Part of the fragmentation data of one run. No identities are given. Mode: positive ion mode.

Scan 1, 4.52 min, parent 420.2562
95.0830 : 10; 111.0824 : 13; 125.0950 : 18; 135.0798 : 11
171.1026 : 13; 189.1169 : 23; 213.1112 : 27; 215.1241 : 45
217.1309 : 11; 227.1260 : 96; 228.1297 : 14; 229.1398 : 19
231.1246 : 12; 245.1379 : 84; 246.1512 : 12; 301.0681 : 14
330.1090 : 11; 385.2215 : 100; 386.2285 : 28; 387.2366 : 21
418.2239 : 11; 418.2526 : 11

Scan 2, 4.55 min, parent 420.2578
107.0847 : 14; 125.0932 : 9; 159.1020 : 18; 171.1022 : 9
189.1115 : 13; 213.1120 : 23; 215.1252 : 29; 215.1497 : 11
227.1264 : 73; 228.1296 : 18; 229.1398 : 18; 231.1210 : 16
235.1377 : 13; 245.1373 : 44; 363.2189 : 11; 385.2229 : 100
386.2255 : 22; 387.2297 : 15; 401.2567 : 33; 402.2571 : 10
403.2455 : 12; 418.2334 : 11

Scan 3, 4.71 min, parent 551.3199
89.0559 : 7; 123.0811 : 7; 143.1025 : 8; 151.0730 : 7
155.0974 : 7; 183.1046 : 8; 184.0721 : 8; 221.1392 : 8
223.1297 : 7; 227.1264 : 13; 249.1478 : 9; 290.2138 : 23
309.1689 : 10; 333.1716 : 10; 335.1816 : 17; 337.1024 : 9
349.2007 : 9; 433.2504 : 7; 531.2866 : 9; 549.3058 : 62
549.3793 : 59; 551.3212 : 100

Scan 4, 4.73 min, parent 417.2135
99.0452 : 6; 125.0949 : 9; 137.0950 : 5; 155.0717 : 17
173.0802 : 20; 173.1213 : 5; 189.1108 : 8; 211.1336 : 11
217.1083 : 17; 227.1297 : 12; 229.1427 : 7; 245.1383 : 15
260.1496 : 11; 345.1548 : 8; 361.2425 : 5; 380.2563 : 5
381.2674 : 12; 399.2396 : 27; 400.2367 : 6; 401.2189 : 7
401.2560 : 5; 417.2121 : 100

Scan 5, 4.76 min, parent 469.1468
121.1002 : 2; 123.0828 : 2; 181.1188 : 2; 183.1047 : 2
203.1134 : 1; 205.1222 : 2; 227.1283 : 3; 233.0768 : 1
239.1348 : 2; 351.2162 : 2; 381.0922 : 2; 419.2853 : 2
433.2586 : 2; 435.2164 : 2; 435.2769 : 5; 453.2488 : 2
453.2878 : 2; 466.2437 : 3; 467.2211 : 5; 467.2634 : 4
467.2883 : 4; 469.1470 : 100

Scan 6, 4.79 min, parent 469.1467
99.0447 : 7; 109.1032 : 5; 125.0976 : 6; 175.1431 : 4
177.1274 : 4; 183.0992 : 4; 189.1258 : 6; 207.1346 : 4
213.1084 : 4; 249.1866 : 4; 251.1640 : 5; 287.1644 : 5
327.0803 : 4; 417.2592 : 5; 431.2708 : 5; 433.2617 : 6
435.2725 : 9; 453.3199 : 7; 466.2526 : 5; 467.2563 : 20
467.2996 : 12; 469.1462 : 100

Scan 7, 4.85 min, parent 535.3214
143.1071 : 4; 157.0840 : 5; 184.0720 : 5; 189.1127 : 6
231.1217 : 6; 279.1568 : 7; 327.1819 : 5; 335.1823 : 8
373.2309 : 6; 393.2228 : 5; 419.2395 : 17; 420.2426 : 5
477.2761 : 10; 478.2833 : 5; 501.3181 : 6; 515.2888 : 5
516.2909 : 5; 517.3018 : 6; 518.3188 : 4; 519.3297 : 10
533.3080 : 56; 535.3231 : 100

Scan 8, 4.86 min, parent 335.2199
96.0846 : 3; 111.0778 : 3; 137.0958 : 3; 149.0651 : 5
150.0617 : 6; 151.1109 : 3; 167.1068 : 3; 177.1311 : 3
178.0482 : 3; 179.0974 : 3; 199.1071 : 3; 217.1710 : 3
233.1418 : 3; 237.1298 : 3; 279.1702 : 3; 280.2345 : 3
289.1389 : 3; 299.1969 : 4; 317.2145 : 4; 333.1588 : 5
333.2027 : 5; 335.2177 : 100

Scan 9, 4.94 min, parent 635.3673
125.0955 : 18; 171.1050 : 14; 189.1158 : 19; 227.1272 : 34
245.1380 : 23; 249.1457 : 14; 251.1255 : 14; 369.2246 : 14
387.2363 : 32; 415.2341 : 30; 416.2356 : 13; 431.2237 : 13
447.2573 : 17; 457.2487 : 13; 583.3057 : 18; 599.3378 : 15
601.3332 : 18; 617.3541 : 28; 618.3710 : 13; 619.3339 : 13
633.3635 : 63; 635.3741 : 100

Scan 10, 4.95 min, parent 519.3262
99.0432 : 4; 113.0588 : 3; 121.1001 : 3; 143.1057 : 4
159.1187 : 4; 179.1037 : 3; 187.1469 : 3; 193.1199 : 3
205.1173 : 3; 245.1341 : 5; 419.2396 : 5; 483.2616 : 4
483.2971 : 3; 501.3199 : 6; 502.3229 : 4; 503.3347 : 4
516.2964 : 3; 516.3351 : 3; 517.2353 : 4; 517.2797 : 20
517.3133 : 31; 519.3276 : 100

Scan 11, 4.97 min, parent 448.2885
107.0851 : 29; 133.0624 : 76; 175.0734 : 27; 177.1272 : 28
189.1136 : 36; 205.1245 : 28; 227.1268 : 100; 233.0766 : 54
243.1608 : 29; 245.1398 : 44; 261.1157 : 26; 297.1367 : 35
333.1562 : 28; 349.1980 : 29; 363.2131 : 28; 411.2813 : 39
412.2440 : 33; 413.2539 : 78; 414.2605 : 32; 429.2424 : 39
433.2709 : 33; 448.2837 : 66

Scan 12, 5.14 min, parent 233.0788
97.0664 : 5; 101.0567 : 7; 107.0871 : 4; 111.0435 : 11
123.0796 : 5; 133.0974 : 4; 137.1508 : 4; 155.0680 : 26
163.0792 : 4; 173.0789 : 18; 197.1499 : 5; 199.1439 : 5
199.1714 : 6; 201.0837 : 8; 204.1087 : 8; 215.1328 : 6
216.0604 : 6; 217.1065 : 98; 217.1609 : 9; 218.1090 : 13
233.0788 : 100

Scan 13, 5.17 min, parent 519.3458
107.0816 : 9; 123.0791 : 10; 143.1075 : 18; 155.0676 : 11
165.0896 : 9; 183.1008 : 8; 217.1419 : 23; 267.1588 : 8
279.1527 : 10; 316.1526 : 9; 359.2409 : 52; 360.2439 : 16
403.2637 : 8; 417.2684 : 9; 461.2862 : 9; 483.3151 : 8
483.3276 : 9; 501.3384 : 33; 502.3419 : 22; 503.3233 : 12
512.2501 : 11; 517.3102 : 100

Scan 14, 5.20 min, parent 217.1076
99.0535 : 7; 101.0556 : 6; 111.0408 : 11; 135.1153 : 5
141.0978 : 6; 143.1086 : 3; 155.0715 : 32; 156.0756 : 5
157.0927 : 6; 173.0798 : 43; 181.0846 : 4; 183.1347 : 9
190.1657 : 6; 195.0717 : 5; 197.0125 : 6; 199.1285 : 8
201.1247 : 5; 202.1186 : 4; 209.0857 : 3; 217.1064 : 100

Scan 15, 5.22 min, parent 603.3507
107.0859 : 16; 125.0949 : 30; 175.1008 : 19; 213.1086 : 22
227.1282 : 100; 228.1274 : 16; 245.1372 : 28; 357.1995 : 22
397.2273 : 23; 399.2451 : 17; 401.2204 : 21; 411.2411 : 18
413.2153 : 31; 415.2318 : 89; 429.2502 : 16; 443.2701 : 16
567.3193 : 43; 569.3111 : 22; 570.2999 : 23; 585.3372 : 33
586.3321 : 22; 601.3645 : 46

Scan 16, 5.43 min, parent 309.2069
100.0766 : 8; 119.0886 : 11; 135.0784 : 8; 137.0996 : 10
142.9384 : 15; 163.1123 : 12; 165.0899 : 12; 167.1062 : 8
175.1455 : 8; 177.0886 : 12; 189.1312 : 9; 193.1227 : 21
203.1751 : 9; 207.1369 : 9; 209.1511 : 12; 245.0688 : 12
263.0755 : 9; 274.1940 : 9; 291.1963 : 100; 293.2070 : 15
307.1837 : 14; 309.2102 : 73

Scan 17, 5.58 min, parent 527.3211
95.0865 : 59; 111.0811 : 60; 123.0794 : 44; 143.1058 : 83
149.0952 : 47; 173.1145 : 61; 183.0998 : 76; 213.1169 : 67
214.2547 : 44; 215.1262 : 71; 227.1269 : 81; 245.1359 : 44
355.2098 : 63; 369.2277 : 42; 385.2217 : 100; 386.2258 : 46
399.2344 : 44; 489.3577 : 58; 507.3648 : 49; 509.3073 : 57
525.3240 : 43; 527.3264 : 76

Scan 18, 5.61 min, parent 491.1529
105.0329 : 13; 149.0593 : 23; 160.9922 : 5; 215.0221 : 6
267.0538 : 4; 334.0958 : 100; 335.0980 : 9; 371.0812 : 9
389.0888 : 5; 475.1044 : 19; 476.1123 : 3

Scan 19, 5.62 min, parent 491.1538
105.0328 : 11; 149.0594 : 23; 160.9909 : 5; 179.0018 : 4
215.0233 : 4; 285.0652 : 4; 334.0968 : 100; 335.0995 : 10
371.0808 : 7; 389.0937 : 5; 475.1047 : 19; 476.1049 : 5
489.2845 : 3

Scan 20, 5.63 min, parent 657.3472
125.0958 : 13; 171.0993 : 15; 189.1126 : 15; 225.1091 : 10
227.1282 : 60; 228.1339 : 16; 245.1378 : 9; 308.2946 : 12
337.1046 : 40; 338.1091 : 100; 339.1113 : 91; 340.1129 : 45
344.3133 : 16; 397.2209 : 23; 415.2303 : 36; 451.2324 : 13
469.2398 : 56; 470.2489 : 11; 621.3281 : 17; 639.3428 : 25
640.3432 : 17; 657.3566 : 12

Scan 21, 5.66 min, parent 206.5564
77.0361 : 6; 98.0682 : 6; 105.0322 : 100; 147.0674 : 5
147.1161 : 6; 160.9948 : 8; 161.9905 : 4; 162.1382 : 4
165.9936 : 7; 179.0015 : 8; 187.1114 : 4; 194.9702 : 3
195.0524 : 7; 197.0105 : 15; 198.0192 : 7

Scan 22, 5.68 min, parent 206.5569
83.0858 : 5; 105.0337 : 100; 106.0369 : 12; 117.0691 : 8
134.1048 : 4; 135.1079 : 6; 151.1120 : 5; 165.1037 : 7
179.0021 : 8; 186.0412 : 10; 191.1315 : 7; 195.0531 : 6
195.0952 : 4; 196.9525 : 4; 197.0114 : 19; 199.0913 : 3
202.0130 : 4

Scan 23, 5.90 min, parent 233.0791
101.0775 : 6; 105.0352 : 7; 110.1085 : 11; 113.0613 : 8
121.1033 : 8; 133.1004 : 4; 151.0789 : 11; 155.0760 : 9
157.0840 : 7; 173.0804 : 30; 174.0744 : 5; 197.1152 : 10
199.1020 : 15; 200.0798 : 6; 207.1595 : 5; 215.0351 : 5
217.1087 : 97; 217.1435 : 7; 217.2009 : 6; 218.1085 : 16
231.1239 : 5; 233.0788 : 100

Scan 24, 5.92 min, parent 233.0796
93.0684 : 7; 145.0830 : 3; 155.0728 : 10; 156.0581 : 4
173.0836 : 9; 178.9971 : 5; 199.0942 : 5; 214.0777 : 3
215.1266 : 5; 217.1072 : 74; 218.1101 : 3; 233.0809 : 100

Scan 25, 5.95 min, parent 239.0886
105.0328 : 11; 109.0982 : 3; 111.1408 : 3; 117.0873 : 3
123.1149 : 3; 150.1401 : 4; 163.0716 : 18; 164.0849 : 6
165.0773 : 3; 169.0842 : 4; 177.1648 : 2; 181.0485 : 4
203.1820 : 3; 219.2065 : 2; 221.1580 : 3; 221.1881 : 2
222.1545 : 3; 239.0894 : 100

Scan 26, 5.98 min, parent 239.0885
85.1030 : 5; 95.0847 : 5; 105.0331 : 12; 111.0460 : 3
117.0891 : 5; 117.1052 : 5; 123.1174 : 4; 136.1168 : 5
137.0906 : 6; 141.1263 : 5; 151.0778 : 5; 163.0758 : 22
164.0780 : 10; 177.0885 : 4; 179.1638 : 5; 181.1777 : 8
183.0993 : 5; 211.0994 : 5; 220.1334 : 7; 223.1230 : 5
226.1273 : 5; 239.0889 : 100

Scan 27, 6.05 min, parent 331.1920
81.0677 : 6; 93.0663 : 5; 95.0855 : 7; 105.0318 : 14
121.1063 : 5; 125.1340 : 4; 133.1015 : 4; 134.1051 : 6
149.0600 : 100; 150.0601 : 13; 151.0694 : 5; 163.1080 : 5
215.1387 : 4; 232.1461 : 5; 251.1648 : 8; 253.2088 : 8
255.1488 : 5; 255.2396 : 7; 277.2139 : 7; 279.2322 : 6
314.2168 : 5; 316.1276 : 5

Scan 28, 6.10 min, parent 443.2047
89.0617 : 4; 127.0763 : 2; 133.0850 : 8; 177.1127 : 2
195.1218 : 14; 363.2493 : 6; 363.3103 : 72; 364.3156 : 13
424.2188 : 2; 443.2043 : 100

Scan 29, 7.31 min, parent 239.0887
105.0314 : 6; 120.0903 : 4; 163.0767 : 19; 219.1512 : 4
221.1917 : 4; 222.1120 : 4; 239.0906 : 100

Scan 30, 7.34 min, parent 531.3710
135.1178 : 5; 159.1135 : 4; 201.1465 : 4; 213.1433 : 4
217.1442 : 4; 233.1141 : 17; 235.2008 : 4; 245.1349 : 5
319.2266 : 8; 321.2401 : 8; 339.2575 : 6; 355.2843 : 4
452.3233 : 4; 479.3721 : 6; 493.3640 : 4; 496.3739 : 5
499.3629 : 7; 515.3468 : 4; 528.3294 : 5; 529.2650 : 4
529.3571 : 40; 531.3711 : 100

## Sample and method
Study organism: Homo sapiens
Instrument: maXis
Preparation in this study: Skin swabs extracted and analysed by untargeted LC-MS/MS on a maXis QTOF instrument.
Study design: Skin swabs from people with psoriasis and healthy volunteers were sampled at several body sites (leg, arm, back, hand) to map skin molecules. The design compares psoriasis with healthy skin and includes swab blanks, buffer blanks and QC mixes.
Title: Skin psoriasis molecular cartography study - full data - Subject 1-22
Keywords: Skin, Psoriasis
